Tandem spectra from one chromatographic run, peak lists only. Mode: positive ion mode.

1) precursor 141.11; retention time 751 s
strong (>30%): 112.0877 85.0770 116.9866
medium (5-30%): 98.0722 134.9971 98.9762 58.0662 71.0615 119.0197
weak (<5%): 113.0913 136.0008 74.0974 117.9900

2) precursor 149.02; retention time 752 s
strong (>30%): 149.0240
medium (5-30%): 62.9829 121.0292
weak (<5%): 130.0869 93.0344 65.0396 105.0347

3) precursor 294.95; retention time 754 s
strong (>30%): 294.9531
medium (5-30%): 250.9887 184.0201 269.0362 157.0506 240.0814 184.9917
weak (<5%): 160.0781 59.0500

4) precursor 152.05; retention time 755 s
strong (>30%): 152.0479
medium (5-30%): 59.0741 58.0663
weak (<5%): 89.0608 59.0502 92.0269

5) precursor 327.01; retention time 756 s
strong (>30%): 98.9851 174.9929
medium (5-30%): 251.0012
weak (<5%): 327.0086

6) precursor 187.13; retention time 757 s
strong (>30%): 187.1268 104.9930 88.0224
medium (5-30%): 83.0865
weak (<5%): 142.0690 130.9387 163.0192 181.0291

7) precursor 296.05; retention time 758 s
strong (>30%): 184.0196 210.9570 240.0826 250.9895 269.0361
medium (5-30%): 88.0767 170.9643
weak (<5%): 212.8800 90.8971 247.9438 62.9830

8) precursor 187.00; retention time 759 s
strong (>30%): 88.0224 104.9931
medium (5-30%): 83.0865 142.0689 163.0187 181.0295
weak (<5%): 105.0488

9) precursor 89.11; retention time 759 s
strong (>30%): 72.0818
medium (5-30%): 72.0454 70.0661
weak (<5%): 73.0851

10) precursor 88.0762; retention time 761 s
strong (>30%): 88.0766
medium (5-30%): 70.0662 72.0818 72.0454

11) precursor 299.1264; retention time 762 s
strong (>30%): 187.0018 130.9391
medium (5-30%): 243.0646 153.0141
weak (<5%): 188.0054 57.0710

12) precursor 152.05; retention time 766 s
strong (>30%): 152.0477
medium (5-30%): 59.0740 58.0662
weak (<5%): 89.0606 129.9325 59.0502

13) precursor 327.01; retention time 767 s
strong (>30%): 98.9850 174.9927
medium (5-30%): 251.0011
weak (<5%): 327.0085

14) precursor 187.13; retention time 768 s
strong (>30%): 187.1269 104.9930 88.0224
medium (5-30%): 83.0864
weak (<5%): 105.0491 163.0186 142.0691

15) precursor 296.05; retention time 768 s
strong (>30%): 184.0197 240.0830 210.9573 250.9892
medium (5-30%): 88.0766 269.0350 170.9643
weak (<5%): 85.9408

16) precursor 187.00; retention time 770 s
strong (>30%): 104.9931 88.0224
medium (5-30%): 83.0864
weak (<5%): 163.0187 181.0291 105.0489

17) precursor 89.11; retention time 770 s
strong (>30%): 72.0818
medium (5-30%): 72.0454 70.0662
weak (<5%): 73.0851

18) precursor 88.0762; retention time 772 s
strong (>30%): 88.0766
medium (5-30%): 72.0818 70.0661 72.0454

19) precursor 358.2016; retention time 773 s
strong (>30%): 191.1074 358.2022
medium (5-30%): 161.0966 330.9203 192.1105
weak (<5%): 271.8045 167.8885 173.0976 135.0822 80.0696

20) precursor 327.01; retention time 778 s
strong (>30%): 98.9850 174.9927
medium (5-30%): 251.0010
weak (<5%): 327.0084

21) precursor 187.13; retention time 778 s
strong (>30%): 187.1270 104.9931 88.0225
medium (5-30%): 83.0864
weak (<5%): 142.0690 105.0489

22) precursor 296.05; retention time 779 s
strong (>30%): 184.0197 240.0822 210.9575 250.9890
medium (5-30%): 88.0766 269.0356 170.9642 233.1123
weak (<5%): 241.9879 95.0826 98.0227

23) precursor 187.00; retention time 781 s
strong (>30%): 104.9931 88.0225
medium (5-30%): 83.0865
weak (<5%): 181.0301 142.0691 163.0190 105.0489

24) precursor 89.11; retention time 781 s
strong (>30%): 72.0818
medium (5-30%): 72.0454 70.0662

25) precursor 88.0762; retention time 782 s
strong (>30%): 88.0766
medium (5-30%): 70.0662 72.0818 72.0455
weak (<5%): 71.0695

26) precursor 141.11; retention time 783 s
strong (>30%): 112.0877 85.0770 98.0722 116.9867
medium (5-30%): 98.9762 134.9971 58.0663 71.0615 119.0197 136.0004 117.9900 74.0975
weak (<5%): 113.0911 56.9659

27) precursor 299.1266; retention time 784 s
strong (>30%): 187.0018 130.9392
medium (5-30%): 243.0641 153.0140 57.0710

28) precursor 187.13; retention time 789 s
strong (>30%): 187.1271 104.9931 88.0225
medium (5-30%): 83.0865
weak (<5%): 142.0692 105.0487

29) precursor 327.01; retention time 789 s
strong (>30%): 98.9851 174.9929
medium (5-30%): 251.0013
weak (<5%): 327.0104

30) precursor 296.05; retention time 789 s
strong (>30%): 184.0200 240.0828 210.9574 250.9893
medium (5-30%): 269.0349 88.0768 212.8826 170.9650
weak (<5%): 147.1194 168.0428 149.0233

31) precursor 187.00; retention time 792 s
strong (>30%): 104.9931 88.0225
medium (5-30%): 83.0865 163.0185
weak (<5%): 181.0296 142.0693

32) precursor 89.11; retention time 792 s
strong (>30%): 72.0819
medium (5-30%): 72.0455 70.0662
weak (<5%): 73.0852 71.0696

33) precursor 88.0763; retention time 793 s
strong (>30%): 88.0767
medium (5-30%): 70.0662 72.0818 72.0455

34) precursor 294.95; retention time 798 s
strong (>30%): 294.9527
medium (5-30%): 184.0193 269.0360 240.0825 250.9889
weak (<5%): 157.0497 210.9573 203.0923 271.2275 175.8645 59.0504 213.2597 53.9497

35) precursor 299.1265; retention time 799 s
strong (>30%): 187.0018 130.9392
medium (5-30%): 243.0648 153.0142
weak (<5%): 57.0710 188.0041

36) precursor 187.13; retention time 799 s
strong (>30%): 187.1271 104.9931 88.0225
medium (5-30%): 83.0865
weak (<5%): 142.0692 105.0487

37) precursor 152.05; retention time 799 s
strong (>30%): 152.0479
medium (5-30%): 59.0741 58.0662
weak (<5%): 89.0607 134.0606 93.0717 111.0674 59.0504

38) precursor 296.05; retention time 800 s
strong (>30%): 184.0198 240.0825 250.9890 210.9570
medium (5-30%): 269.0355 88.0768 170.9647
weak (<5%): 273.8857 212.8783 121.8474

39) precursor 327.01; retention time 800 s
strong (>30%): 98.9850 174.9929
medium (5-30%): 251.0010
weak (<5%): 327.0090

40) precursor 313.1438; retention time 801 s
strong (>30%): 91.0551 149.0239
medium (5-30%): 272.9707
weak (<5%): 92.0586 205.0865 150.0275

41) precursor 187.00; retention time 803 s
strong (>30%): 104.9931 88.0225
medium (5-30%): 83.0865 163.0187 142.0689
weak (<5%): 105.0488 181.0294

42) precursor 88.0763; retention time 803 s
strong (>30%): 88.0766
medium (5-30%): 70.0662 72.0818 72.0454

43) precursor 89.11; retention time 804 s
strong (>30%): 72.0818
medium (5-30%): 72.0455 70.0662
weak (<5%): 73.0851

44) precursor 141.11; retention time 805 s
strong (>30%): 141.1140 112.0877
medium (5-30%): 85.0770 98.0721 116.9867 134.9971 98.9763
weak (<5%): 58.0663 71.0615 117.9899 119.0197 136.0003 113.0912 74.0976

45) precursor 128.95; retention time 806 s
strong (>30%): 87.0675
medium (5-30%): 62.9828 70.0410 69.0711
weak (<5%): 83.0866 55.0554 112.0767 88.0515 82.0661

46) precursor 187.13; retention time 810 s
strong (>30%): 187.1271 104.9931 88.0225
medium (5-30%): 83.0864
weak (<5%): 142.0693 163.0191 105.0489

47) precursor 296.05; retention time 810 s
strong (>30%): 184.0198 240.0823 250.9900 210.9573 269.0354
medium (5-30%): 88.0768 241.9876
weak (<5%): 222.7407

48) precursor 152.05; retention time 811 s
strong (>30%): 152.0479
medium (5-30%): 59.0741 58.0663
weak (<5%): 89.0606 59.0502 67.9544 55.0811

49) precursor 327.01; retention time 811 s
strong (>30%): 98.9851 174.9928
medium (5-30%): 251.0013
weak (<5%): 327.0094

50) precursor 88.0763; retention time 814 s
strong (>30%): 88.0767
medium (5-30%): 70.0662 72.0818 72.0454
weak (<5%): 71.0695

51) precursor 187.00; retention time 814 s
strong (>30%): 104.9931 88.0225
medium (5-30%): 83.0865 163.0192 181.0301
weak (<5%): 142.0690 105.0488

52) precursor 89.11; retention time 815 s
strong (>30%): 72.0818
medium (5-30%): 72.0455 70.0662
weak (<5%): 73.0852 71.0695

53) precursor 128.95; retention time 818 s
strong (>30%): 87.0675
medium (5-30%): 70.0410 62.9828
weak (<5%): 69.0710 112.0761 83.0865 95.8827 55.0553 86.0973 57.0710

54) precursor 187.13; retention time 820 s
strong (>30%): 187.1269 104.9930 88.0224
medium (5-30%): 83.0864
weak (<5%): 142.0689 163.0187

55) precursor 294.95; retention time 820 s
strong (>30%): 294.9526
medium (5-30%): 184.0195 250.9889 240.0828 269.0349
weak (<5%): 157.0508 203.0923 262.9534 128.9542 272.2556 88.0768 212.8896

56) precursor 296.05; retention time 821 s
strong (>30%): 184.0199 240.0830 250.9884 269.0360
medium (5-30%): 88.0767 210.9575
weak (<5%): 212.8762

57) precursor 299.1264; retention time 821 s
strong (>30%): 187.0019 130.9392
medium (5-30%): 243.0646 153.0147
weak (<5%): 57.0710

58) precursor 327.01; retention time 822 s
strong (>30%): 98.9850 174.9928
medium (5-30%): 251.0009
weak (<5%): 327.0096

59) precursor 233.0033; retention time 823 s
strong (>30%): 62.9828 189.0143
medium (5-30%): 233.0043 217.1085 144.9937 156.9880
weak (<5%): 112.0741 174.1287 190.0163 139.1820 60.9615

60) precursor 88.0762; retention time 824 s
strong (>30%): 88.0766
medium (5-30%): 70.0662 72.0818 72.0454

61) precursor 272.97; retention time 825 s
strong (>30%): 272.9706
medium (5-30%): 233.0043 189.0143
weak (<5%): 193.0465 78.9810

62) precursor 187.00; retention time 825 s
strong (>30%): 88.0225 104.9931
medium (5-30%): 83.0866 163.0189 181.0294 142.0689
weak (<5%): 105.0490

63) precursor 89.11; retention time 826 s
strong (>30%): 72.0818
medium (5-30%): 72.0454 70.0662
weak (<5%): 71.0695 73.0850

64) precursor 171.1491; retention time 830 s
strong (>30%): 171.1499 89.0719
medium (5-30%): 72.0454 62.9828
weak (<5%): 83.0866 125.1079 55.0554 90.0755

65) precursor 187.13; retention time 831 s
strong (>30%): 187.1271 88.0225 104.9931
medium (5-30%): 83.0865
weak (<5%): 142.0691 181.0292 163.0185 105.0489

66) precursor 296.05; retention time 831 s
strong (>30%): 184.0199 240.0833 250.9889
medium (5-30%): 269.0360 210.9576 88.0767
weak (<5%): 241.9890 223.9784 59.0504 82.9888

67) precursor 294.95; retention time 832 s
strong (>30%): 294.9529
medium (5-30%): 184.0200 240.0825 250.9879
weak (<5%): 269.0353 157.0494 225.0455 191.0191 203.0922 59.0500 174.8522 210.9571 101.0608 144.9861

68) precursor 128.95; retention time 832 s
strong (>30%): 87.0675
medium (5-30%): 62.9828 70.0409
weak (<5%): 112.0766 83.0866 69.0709 86.0972 84.0452 88.0767 88.0514

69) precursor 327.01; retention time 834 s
strong (>30%): 98.9850 174.9929
medium (5-30%): 251.0011
weak (<5%): 327.0089

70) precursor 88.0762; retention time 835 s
strong (>30%): 88.0766
medium (5-30%): 70.0662 72.0818 72.0454

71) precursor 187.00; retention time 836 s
strong (>30%): 104.9931 88.0225
medium (5-30%): 83.0865 163.0186 181.0292 142.0690

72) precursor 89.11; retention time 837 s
strong (>30%): 72.0818
medium (5-30%): 72.0455 70.0662
weak (<5%): 73.0851 71.0695

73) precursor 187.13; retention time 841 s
strong (>30%): 187.1270 104.9931 88.0225
medium (5-30%): 83.0865
weak (<5%): 142.0692 163.0186 105.0488

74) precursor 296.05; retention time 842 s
strong (>30%): 184.0199 240.0831 250.9891
medium (5-30%): 269.0355 88.0767 210.9578
weak (<5%): 101.0611 212.8668 189.0213 65.0007 60.0229

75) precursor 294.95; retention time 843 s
strong (>30%): 294.9531
medium (5-30%): 184.0195 250.9888 240.0829 269.0354
weak (<5%): 211.9860 157.0506 210.9565 253.9940 85.0604 106.8867 107.9671

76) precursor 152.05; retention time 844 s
strong (>30%): 152.0479
medium (5-30%): 59.0741 58.0663
weak (<5%): 89.0607 59.0503 105.0050 98.9516 144.9124 93.0708 131.1595 60.0775

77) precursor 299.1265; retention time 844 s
strong (>30%): 187.0019 130.9391
medium (5-30%): 243.0650 153.0143 57.0709

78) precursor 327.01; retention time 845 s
strong (>30%): 98.9850 174.9928
medium (5-30%): 251.0011
weak (<5%): 327.0081

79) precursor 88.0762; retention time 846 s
strong (>30%): 88.0766
medium (5-30%): 72.0818 70.0662 72.0455

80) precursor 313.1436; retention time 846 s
strong (>30%): 91.0552 149.0240
medium (5-30%): 272.9706
weak (<5%): 92.0586 205.0868 150.0273

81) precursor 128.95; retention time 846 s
strong (>30%): 87.0675
medium (5-30%): 70.0410 62.9829 69.0709
weak (<5%): 55.0553 86.0974 88.0764 72.0820 83.0861

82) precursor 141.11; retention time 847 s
strong (>30%): 112.0877 85.0770
medium (5-30%): 98.0722 116.9867 134.9971 98.9763 71.0614 58.0662 119.0196 117.9902
weak (<5%): 136.0010 74.0974 113.0912

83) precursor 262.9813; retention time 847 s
strong (>30%): 104.9931
medium (5-30%): 199.9913 178.0091 198.9897 262.9827 180.9785
weak (<5%): 116.0538

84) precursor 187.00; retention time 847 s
strong (>30%): 104.9931 88.0225
medium (5-30%): 83.0865 163.0188 181.0293 142.0687 105.0488

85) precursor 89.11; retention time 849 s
strong (>30%): 72.0818
medium (5-30%): 72.0454 70.0662
weak (<5%): 73.0852 71.0694

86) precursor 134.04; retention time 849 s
strong (>30%): 74.0247 88.0402
medium (5-30%): 116.0350

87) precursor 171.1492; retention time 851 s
strong (>30%): 171.1498 89.0719
medium (5-30%): 72.0454 83.0866
weak (<5%): 62.9828 55.0554

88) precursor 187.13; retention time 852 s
strong (>30%): 187.1271 104.9931 88.0225
medium (5-30%): 83.0864
weak (<5%): 163.0190 105.0490 142.0690 181.0291

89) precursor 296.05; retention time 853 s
strong (>30%): 184.0199 240.0822 250.9889
medium (5-30%): 269.0363 88.0767 210.9575
weak (<5%): 223.9777 185.0231

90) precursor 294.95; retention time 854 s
strong (>30%): 294.9531
medium (5-30%): 184.0196 250.9887 240.0810 157.0498
weak (<5%): 269.0360 88.0766 244.0673 57.0432

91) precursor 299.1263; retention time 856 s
strong (>30%): 187.0018 130.9391
medium (5-30%): 243.0642 153.0140
weak (<5%): 57.0710 128.9545

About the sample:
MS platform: Q Exactive
Preparation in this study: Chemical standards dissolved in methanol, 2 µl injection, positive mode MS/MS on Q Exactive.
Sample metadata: method: positive mode MS/MS, Q Exactive, 2 µl injection; extract: methanol; run type: standard; material: chemical standards of root exudate compounds
Data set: Library of exudate compounds
Accession: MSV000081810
